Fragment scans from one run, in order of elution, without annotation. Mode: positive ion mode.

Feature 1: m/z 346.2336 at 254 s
#m/z | Relative intensity
107.0536 | 512
121.0711 | 660
131.0573 | 608
135.0898 | 487
145.0738 | 522
147.0901 | 717
149.0719 | 474
159.0925 | 730
169.0760 | 457
346.2324 | 999

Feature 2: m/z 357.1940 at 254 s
#m/z | Relative intensity
119.0555 | 118
130.9721 | 152
145.0347 | 160
156.0110 | 210
229.1024 | 169
295.1510 | 127
310.1777 | 917
311.1831 | 165
355.1767 | 289
357.1941 | 999

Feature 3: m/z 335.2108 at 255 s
#m/z | Relative intensity
105.0380 | 905
107.0539 | 647
119.0552 | 699
133.0724 | 696
145.0752 | 665
157.0754 | 849
175.1254 | 834
183.0949 | 653
197.1111 | 609
283.1915 | 999

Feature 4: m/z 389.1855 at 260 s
#m/z | Relative intensity
143.0616 | 54
173.1096 | 56
211.1317 | 56
305.1295 | 42
329.1587 | 50
353.1638 | 54
371.1805 | 57
387.2078 | 205
387.2385 | 107
389.1859 | 999

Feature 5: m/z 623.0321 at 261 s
#m/z | Relative intensity
393.9628 | 153
413.9704 | 100
415.9655 | 96
455.9833 | 132
475.9889 | 170
477.9859 | 258
540.0039 | 743
541.0069 | 83
558.0147 | 249
623.0322 | 999

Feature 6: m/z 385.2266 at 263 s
#m/z | Relative intensity
119.0558 | 18
145.0743 | 18
159.0928 | 20
325.2017 | 232
326.2036 | 41
341.1704 | 49
342.1724 | 35
359.1808 | 51
383.1743 | 49
385.2260 | 999

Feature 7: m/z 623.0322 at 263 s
#m/z | Relative intensity
393.9631 | 141
413.9698 | 108
415.9643 | 94
455.9824 | 128
475.9893 | 157
477.9844 | 273
540.0037 | 771
541.0065 | 89
558.0145 | 241
623.0320 | 999

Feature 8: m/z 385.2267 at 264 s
#m/z | Relative intensity
115.0560 | 33
119.0553 | 35
121.0707 | 34
133.0718 | 31
325.2030 | 216
341.1669 | 35
342.1733 | 32
359.1800 | 44
383.1737 | 145
385.2262 | 999

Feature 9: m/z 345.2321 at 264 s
#m/z | Relative intensity
95.0158 | 729
105.0383 | 628
119.0561 | 808
133.0731 | 592
145.0746 | 999
159.0917 | 959
169.0783 | 502
171.0938 | 703
173.1094 | 527
211.1296 | 522

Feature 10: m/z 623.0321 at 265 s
#m/z | Relative intensity
393.9630 | 165
413.9703 | 94
415.9663 | 100
455.9832 | 152
475.9890 | 173
477.9845 | 293
540.0038 | 749
541.0065 | 87
558.0142 | 252
623.0319 | 999

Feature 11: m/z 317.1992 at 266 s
#m/z | Relative intensity
105.0377 | 985
119.0556 | 999
121.0717 | 770
131.0577 | 838
133.0727 | 991
145.0749 | 870
147.0913 | 842
157.0755 | 874
159.0919 | 761
183.0940 | 891

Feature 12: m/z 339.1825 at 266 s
#m/z | Relative intensity
95.0524 | 57
107.0534 | 83
121.0731 | 54
129.0409 | 52
133.0728 | 60
147.0895 | 65
159.0563 | 51
159.0905 | 74
337.1629 | 56
339.1830 | 999

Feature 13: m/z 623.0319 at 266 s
#m/z | Relative intensity
393.9629 | 142
413.9699 | 104
415.9661 | 93
455.9827 | 129
475.9916 | 153
477.9848 | 295
540.0045 | 774
541.0060 | 96
558.0159 | 235
623.0317 | 999

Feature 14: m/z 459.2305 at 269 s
#m/z | Relative intensity
295.1919 | 24
339.1829 | 123
340.1868 | 44
355.2147 | 69
399.2072 | 597
400.2108 | 145
401.2103 | 26
459.2300 | 999

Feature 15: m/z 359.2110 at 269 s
#m/z | Relative intensity
105.0391 | 125
131.0571 | 208
133.0738 | 143
143.0581 | 193
145.0744 | 193
157.0754 | 130
173.1095 | 168
197.1112 | 141
357.1921 | 338
359.2101 | 999

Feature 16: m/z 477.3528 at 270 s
#m/z | Relative intensity
97.0677 | 667
145.0753 | 732
157.0762 | 559
183.0947 | 622
197.1139 | 598
199.1270 | 612
227.1248 | 595
249.1481 | 544
267.1595 | 999
285.1705 | 865

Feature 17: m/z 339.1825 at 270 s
#m/z | Relative intensity
91.0198 | 148
93.0365 | 116
95.0508 | 120
133.0737 | 113
135.0555 | 112
147.0901 | 108
149.0676 | 132
163.0548 | 108
235.1335 | 111
339.1830 | 999

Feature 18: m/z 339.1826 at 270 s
#m/z | Relative intensity
91.0201 | 58
119.0559 | 55
133.0717 | 71
145.0740 | 153
149.0713 | 53
157.0742 | 58
181.0980 | 105
185.1106 | 63
276.1414 | 56
339.1819 | 999

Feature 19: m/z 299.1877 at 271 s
#m/z | Relative intensity
105.0379 | 829
133.0735 | 766
145.0739 | 793
157.0756 | 785
159.0914 | 763
183.0957 | 794
241.1416 | 928
253.1789 | 918
281.1757 | 999
299.1878 | 761

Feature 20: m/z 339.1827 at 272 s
#m/z | Relative intensity
81.0348 | 112
119.0565 | 92
135.0538 | 115
159.0918 | 96
173.0739 | 91
180.0750 | 93
325.2028 | 100
337.1607 | 153
337.2220 | 83
339.1840 | 999

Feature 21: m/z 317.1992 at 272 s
#m/z | Relative intensity
105.0382 | 788
107.0540 | 692
119.0558 | 999
133.0732 | 910
145.0748 | 905
147.0546 | 653
147.0904 | 746
157.0759 | 792
159.0921 | 749
177.0683 | 706

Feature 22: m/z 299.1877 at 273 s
#m/z | Relative intensity
105.0384 | 999
119.0551 | 839
133.0725 | 733
143.0587 | 777
145.0744 | 840
157.0761 | 872
197.1107 | 756
253.1775 | 859
281.1750 | 860
299.1876 | 835

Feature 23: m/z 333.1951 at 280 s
#m/z | Relative intensity
137.0686 | 94
149.0700 | 115
165.0669 | 999
166.0706 | 79
177.0683 | 114
189.0697 | 108
191.0848 | 68
203.0862 | 345
205.1019 | 74
283.1553 | 73

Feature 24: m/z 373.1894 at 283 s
#m/z | Relative intensity
105.0385 | 28
107.0537 | 30
133.0745 | 39
145.0741 | 37
157.0775 | 30
163.0525 | 51
171.0941 | 40
177.0680 | 78
371.2085 | 103
373.1893 | 999

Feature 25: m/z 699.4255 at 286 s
#m/z | Relative intensity
323.1870 | 237
324.1907 | 41
339.1831 | 57
355.1792 | 47
369.1942 | 106
383.2107 | 999
384.2137 | 235
385.2230 | 65

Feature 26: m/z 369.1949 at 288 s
#m/z | Relative intensity
91.0206 | 46
100.9403 | 45
119.0558 | 35
129.0394 | 28
133.0728 | 43
159.0947 | 36
165.0663 | 61
311.1836 | 36
367.1772 | 33
369.1946 | 999

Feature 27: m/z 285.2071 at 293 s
#m/z | Relative intensity
93.0358 | 767
105.0379 | 906
107.0535 | 595
119.0559 | 895
121.0717 | 585
131.0571 | 621
133.0731 | 710
145.0751 | 999
157.0769 | 989
159.0923 | 945

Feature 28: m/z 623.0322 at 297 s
#m/z | Relative intensity
331.9420 | 105
393.9634 | 181
413.9694 | 116
415.9660 | 119
455.9833 | 169
475.9896 | 167
477.9854 | 336
540.0039 | 804
558.0155 | 270
623.0312 | 999

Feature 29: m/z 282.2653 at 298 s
#m/z | Relative intensity
105.0376 | 739
143.0588 | 675
145.0747 | 760
157.0757 | 999
169.0774 | 852
171.0936 | 736
183.0945 | 771
197.1116 | 684
209.1130 | 797
282.2651 | 748

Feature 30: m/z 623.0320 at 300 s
#m/z | Relative intensity
393.9631 | 149
413.9698 | 110
415.9670 | 98
455.9819 | 135
475.9882 | 164
477.9854 | 299
540.0035 | 764
541.0068 | 97
558.0154 | 245
623.0316 | 999

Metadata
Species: Sarcophyton glaucum
Acquired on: maXis
Sample: setting: Siaies Tunnel; latitude and longitude as deposited: 7.31 N, 134.23 E; extract: dichloromethane-methanol (1:1); strain: S. glaucum clade D; material: soft coral crude extract; method: C18 reverse phase, ESI positive, maXis
Project: Sarcophyton coral samples from Palau
